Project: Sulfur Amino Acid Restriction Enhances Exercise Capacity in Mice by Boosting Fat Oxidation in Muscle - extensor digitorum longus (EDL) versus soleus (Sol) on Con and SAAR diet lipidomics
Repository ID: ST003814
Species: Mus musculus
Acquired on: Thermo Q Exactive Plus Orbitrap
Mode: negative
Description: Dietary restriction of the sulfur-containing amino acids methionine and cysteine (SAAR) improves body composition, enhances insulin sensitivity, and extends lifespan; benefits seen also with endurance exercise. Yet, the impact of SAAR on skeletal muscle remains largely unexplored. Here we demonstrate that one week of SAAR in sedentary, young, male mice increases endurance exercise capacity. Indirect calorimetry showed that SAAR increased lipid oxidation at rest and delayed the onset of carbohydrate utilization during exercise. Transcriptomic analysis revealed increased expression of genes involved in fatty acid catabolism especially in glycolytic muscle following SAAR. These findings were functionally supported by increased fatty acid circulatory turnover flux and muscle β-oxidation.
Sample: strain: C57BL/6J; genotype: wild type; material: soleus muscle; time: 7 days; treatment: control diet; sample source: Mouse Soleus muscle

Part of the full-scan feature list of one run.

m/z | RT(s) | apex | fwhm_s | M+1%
624.389 | 557 | 3.9e5 | 21 | -
758.628 | 557 | 3.5e5 | 8 | -
651.463 | 557 | 3.5e5 | 7 | -
463.380 | 557 | 2.2e5 | 14 | 33
708.411 | 557 | 1.6e5 | 15 | -
755.652 | 557 | 1.6e5 | 10 | -
449.187 | 557 | 1.6e5 | 8 | -
437.291 | 559 | 7.1e5 | 10 | 28
358.297 | 559 | 5.3e5 | 10 | -
437.269 | 559 | 2.7e5 | 13 | 29
910.545 | 559 | 1.6e5 | 22 | -
543.296 | 559 | 1.5e5 | 8 | -
710.424 | 559 | 1.4e5 | 18 | -
219.176 | 560 | 1.8e5 | 14 | -
335.259 | 560 | 1.7e5 | 58 | -
778.596 | 562 | 1.3e6 | 15 | 48
775.621 | 562 | 1.1e6 | 10 | 51
608.394 | 562 | 8.4e5 | 10 | 31
417.314 | 562 | 4.9e5 | 15 | 29
463.341 | 562 | 3.5e5 | 10 | 32
562.313 | 562 | 3.3e5 | 8 | -
975.548 | 562 | 2.5e5 | 21 | -
875.583 | 562 | 1.7e5 | 8 | 55
625.393 | 562 | 1.6e5 | 22 | -
253.217 | 563 | 8.8e5 | 13 | 19
461.312 | 563 | 3.0e5 | 13 | 25
384.112 | 563 | 1.8e5 | 8 | -
367.297 | 564 | 1.8e5 | 7 | -
395.244 | 566 | 8.2e5 | 17 | 22
220.147 | 566 | 6.5e5 | 13 | 14
263.202 | 566 | 3.4e5 | 15 | -
807.450 | 566 | 2.6e5 | 14 | 30
433.317 | 566 | 2.5e5 | 7 | -
988.577 | 566 | 2.0e5 | 34 | 79
606.342 | 567 | 6.5e5 | 13 | 33
928.556 | 567 | 6.2e5 | 34 | 92
449.255 | 567 | 4.0e5 | 13 | -
616.363 | 567 | 3.2e5 | 8 | 46
701.427 | 567 | 2.8e5 | 10 | 53
590.347 | 567 | 2.8e5 | 8 | 34
